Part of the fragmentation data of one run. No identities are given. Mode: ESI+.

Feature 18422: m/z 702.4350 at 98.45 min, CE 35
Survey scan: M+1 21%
567.321 (100)
463.247 (52)
671.263 (28)
685.479 (15)
684.794 (8)
359.364 (7)
666.719 (6)
477.038 (6)
356.900 (4)
521.155 (4)
268.877 (3)
570.795 (3)
657.752 (3)
549.108 (2)
225.154 (2)
460.681 (2)

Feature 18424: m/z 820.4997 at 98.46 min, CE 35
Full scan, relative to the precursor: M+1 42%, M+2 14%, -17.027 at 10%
803.409 (100)
699.282 (62)
329.236 (6)
595.414 (6)
567.323 (5)
592.627 (4)
697.166 (3)
477.378 (3)
362.858 (3)
802.428 (3)
593.301 (3)
774.262 (3)
373.373 (3)
611.403 (2)

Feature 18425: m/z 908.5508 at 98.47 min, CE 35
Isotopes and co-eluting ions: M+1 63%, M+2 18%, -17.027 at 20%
891.294 (100)
787.298 (54)
477.299 (32)
259.088 (32)
828.710 (30)
793.642 (20)
329.092 (19)
803.305 (17)
252.904 (15)
342.842 (14)
671.171 (13)
632.323 (11)
478.211 (5)

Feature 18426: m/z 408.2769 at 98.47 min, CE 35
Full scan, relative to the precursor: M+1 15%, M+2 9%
359.118 (100)
341.337 (88)
377.302 (86)
343.220 (61)
293.209 (59)
261.326 (26)
327.372 (24)
313.270 (24)
203.196 (21)
278.188 (19)
348.237 (19)
258.718 (18)
225.180 (17)
151.011 (17)
337.247 (17)
323.183 (16)
177.075 (13)
362.091 (13)
244.959 (13)
357.036 (12)
322.305 (12)
367.066 (11)

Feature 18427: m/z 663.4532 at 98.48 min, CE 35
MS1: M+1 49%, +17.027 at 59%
607.373 (100)
551.368 (34)
495.094 (5)
355.152 (3)
592.739 (3)
513.540 (2)

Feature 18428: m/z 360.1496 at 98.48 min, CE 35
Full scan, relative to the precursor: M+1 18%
324.845 (100)
342.298 (56)
341.252 (34)
288.984 (10)
162.982 (8)
180.064 (7)
311.183 (4)
343.138 (4)
252.310 (3)
329.323 (3)
332.201 (3)
201.109 (3)
151.045 (2)

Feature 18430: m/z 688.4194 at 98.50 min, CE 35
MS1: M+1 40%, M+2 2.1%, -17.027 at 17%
671.172 (100)
567.188 (92)
463.138 (11)

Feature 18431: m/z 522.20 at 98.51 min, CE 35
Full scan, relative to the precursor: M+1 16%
486.578 (100)
342.105 (65)
422.689 (52)
431.766 (46)
362.183 (42)
475.523 (39)
504.740 (36)
472.265 (33)
188.221 (32)
461.469 (27)
420.775 (22)
207.121 (22)
480.540 (20)
473.222 (12)
465.385 (12)
432.935 (11)
311.359 (11)
428.481 (10)

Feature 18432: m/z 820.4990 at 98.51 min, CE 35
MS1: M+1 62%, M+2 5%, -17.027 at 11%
803.303 (100)
699.296 (55)
595.165 (7)
655.349 (7)
715.127 (6)
417.175 (5)
523.115 (5)
477.328 (4)
699.959 (4)
433.344 (3)
445.131 (3)
608.718 (2)

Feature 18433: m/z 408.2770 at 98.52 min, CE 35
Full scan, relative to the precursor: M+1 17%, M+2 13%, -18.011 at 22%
390.236 (100)
377.252 (47)
359.007 (28)
372.819 (26)
391.160 (16)
323.395 (15)
265.014 (15)
157.056 (14)
357.267 (13)
362.879 (11)
281.269 (10)
371.773 (7)
284.877 (6)
207.255 (6)
388.382 (6)
392.247 (6)
259.158 (5)
203.065 (5)
337.209 (5)
293.719 (5)
354.830 (4)
155.078 (4)

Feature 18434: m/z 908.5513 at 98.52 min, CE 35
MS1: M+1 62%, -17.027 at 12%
891.353 (100)
787.277 (36)
653.142 (14)
687.856 (11)
520.947 (11)
683.447 (8)
593.421 (8)
756.441 (7)
328.984 (5)
655.367 (5)
417.269 (4)
357.109 (4)
863.841 (3)
785.078 (3)
611.521 (3)
371.248 (2)

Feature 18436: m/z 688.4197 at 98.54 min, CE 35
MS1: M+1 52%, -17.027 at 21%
671.155 (100)
567.233 (87)
463.297 (17)

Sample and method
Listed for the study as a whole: food metagenome, blank sample
MS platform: LTQ-FT (Thermo Fisher Scientific)
Run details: food: Honey; organism: food metagenome
Title: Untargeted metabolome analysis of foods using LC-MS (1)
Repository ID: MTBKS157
